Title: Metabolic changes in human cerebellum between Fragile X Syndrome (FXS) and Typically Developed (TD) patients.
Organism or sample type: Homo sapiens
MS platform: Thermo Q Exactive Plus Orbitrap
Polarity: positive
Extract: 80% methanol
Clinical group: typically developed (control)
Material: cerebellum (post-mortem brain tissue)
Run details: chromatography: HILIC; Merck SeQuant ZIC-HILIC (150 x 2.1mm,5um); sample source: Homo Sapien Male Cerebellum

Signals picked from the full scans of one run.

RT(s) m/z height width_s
349 118.065 1.8e5 10
349 206.094 1.4e5 10
349 249.000 1.2e5 13
349 416.184 7.3e4 6
349 262.119 7.1e4 16
349 253.129 6.8e4 23
349 429.278 6.7e4 112
349 409.186 5.9e4 7
349 128.107 5.4e4 57
349 343.070 4.7e4 10
349 115.087 4.6e4 90
349 101.060 3.9e4 68
349 316.212 3.7e4 36
350 243.053 3.2e5 10
350 148.043 3.1e5 16
350 258.108 2.9e5 28
350 126.066 2.1e5 13
350 144.081 1.8e5 14
350 156.042 1.8e5 9
350 170.060 1.3e5 10
350 227.079 1.2e5 12
350 249.061 1.2e5 13
350 130.065 9.4e4 12
350 302.043 7.6e4 15
350 193.968 7.3e4 12
350 150.077 6.5e4 9
350 118.100 6.4e4 10
350 332.121 6.4e4 14
350 348.095 6.1e4 14
350 150.039 5.5e4 13
350 339.164 5.5e4 17
350 94.066 5.2e4 57
350 145.097 5.1e4 52
350 358.233 4.8e4 50
350 426.195 4.8e4 12
350 289.025 4.6e4 10
350 304.039 4.0e4 13
350 536.165 3.5e4 10
352 188.128 2.4e5 28
352 416.286 9.8e4 20
352 273.051 9.4e4 10
352 304.200 8.8e4 9
352 209.069 8.8e4 20
352 267.174 6.5e4 76
352 193.095 5.7e4 17
352 143.082 5.2e4 39
352 216.080 4.9e4 39
352 171.138 3.8e4 60
352 89.060 3.4e4 51
353 175.108 1.7e5 25
353 186.149 1.4e5 15
353 234.145 1.2e5 13
353 146.027 7.5e4 42
353 134.081 5.0e4 18
353 199.048 4.4e4 12
353 215.048 4.4e4 13
353 227.043 3.9e4 12
353 169.134 3.7e4 36
353 332.182 3.7e4 20
353 155.118 3.4e4 20
353 157.984 2.9e4 41
355 172.060 1.6e5 12
355 183.074 1.3e5 16
355 317.182 8.9e4 26
355 211.069 7.6e4 10
355 404.214 6.5e4 31
355 366.213 5.8e4 15
355 203.139 4.7e4 10
355 274.212 3.9e4 9
355 233.059 3.5e4 7
355 162.076 3.3e4 10
355 180.159 2.3e4 10
356 273.090 2.3e5 15
356 129.066 5.6e4 16
356 99.056 4.9e4 87
356 163.075 4.4e4 52
356 112.095 3.9e4 50
356 290.994 3.8e4 9
358 158.027 1.4e5 15
358 343.234 6.9e4 22
358 144.065 6.3e4 9
358 122.086 4.7e4 13
358 231.134 3.8e4 23
358 150.991 3.7e4 44
358 157.170 3.3e4 32
358 685.203 2.6e4 9
358 402.358 2.4e4 29
359 100.051 1.6e5 12
359 266.102 1.2e5 15
359 385.256 8.4e4 28
359 179.049 7.1e4 15
359 316.223 5.6e4 15
359 311.160 5.6e4 13
359 285.181 4.5e4 9
359 181.015 3.7e4 10
359 387.224 3.0e4 12
359 150.092 2.9e4 20
361 212.104 1.2e5 15
361 250.140 8.9e4 12
361 194.102 8.5e4 25
361 212.212 4.7e4 22
361 148.061 4.5e4 13
361 90.055 4.0e4 29
361 237.164 3.7e4 48
361 98.072 3.0e4 26
361 185.165 2.8e4 16
361 760.219 2.5e4 31
362 176.092 6.8e4 28
362 186.944 4.5e4 10
362 220.012 4.0e4 10
362 227.064 3.9e4 13
362 155.997 3.6e4 31
362 103.087 3.3e4 9
362 172.120 3.2e4 15
362 98.060 2.7e4 15
362 214.180 2.6e4 23
363 139.050 2.3e5 15
363 322.187 1.8e5 20
363 119.016 1.5e5 12
363 170.970 9.0e4 12
363 205.082 7.8e4 6
363 136.043 3.4e4 10
363 174.007 2.9e4 26
363 162.983 2.6e4 12
363 242.158 2.4e4 12
365 244.079 3.5e5 16
365 144.066 1.3e5 13
365 126.055 7.2e4 18
365 199.064 4.8e4 10
366 244.093 3.2e5 13
366 186.113 2.0e5 15
366 284.160 1.7e5 34
366 168.066 8.4e4 15
366 303.166 8.3e4 13
366 367.197 8.2e4 38
366 266.075 7.2e4 16
366 96.045 7.1e4 39
366 130.061 6.8e4 10
366 275.124 4.9e4 18
366 366.169 4.6e4 18
366 178.086 4.4e4 12
366 114.055 3.5e4 13
366 709.515 3.1e4 16
368 260.053 1.5e5 16
368 307.165 1.4e5 13
368 150.078 8.1e4 13
368 321.112 7.4e4 15
368 224.113 5.6e4 19
368 154.086 3.4e4 34
368 147.055 3.3e4 29
368 257.113 2.6e4 12
369 294.181 2.1e5 19
369 205.118 1.3e5 13
369 162.113 4.1e4 22
369 531.407 3.5e4 42
369 297.242 2.7e4 16
371 269.113 1.0e5 51
371 160.901 3.2e4 9
372 128.954 6.5e4 20
372 225.196 3.4e4 23
372 753.518 3.1e4 15
372 183.149 2.8e4 19
372 235.066 2.6e4 9
374 157.061 1.9e5 12
374 204.134 1.5e5 13
374 192.106 1.3e5 26
374 260.648 1.1e5 15
374 120.066 1.0e5 22
374 160.060 9.2e4 12
374 239.106 4.8e4 39
374 520.288 4.7e4 16
374 175.131 3.8e4 34
374 111.044 2.6e4 20
374 231.112 2.5e4 15
374 155.107 2.3e4 20
375 148.097 1.7e5 52
375 187.099 1.0e5 10
375 284.134 9.4e4 18
375 407.229 8.2e4 26
375 221.128 7.2e4 12
375 144.928 5.6e4 23
375 187.096 5.1e4 9
375 212.081 3.7e4 22
375 188.092 3.6e4 39
375 140.082 3.0e4 22
375 159.987 2.6e4 28
375 180.160 2.6e4 7
377 398.195 1.3e5 19
377 187.116 8.2e4 19
377 197.114 5.7e4 10
377 241.658 5.3e4 20
377 156.150 3.5e4 33
377 234.185 3.0e4 31
377 430.389 2.2e4 7
378 296.124 1.5e5 29
378 110.072 6.4e4 41
378 153.054 5.4e4 9
378 170.118 3.5e4 41
378 78.956 3.1e4 15
378 109.102 2.7e4 29
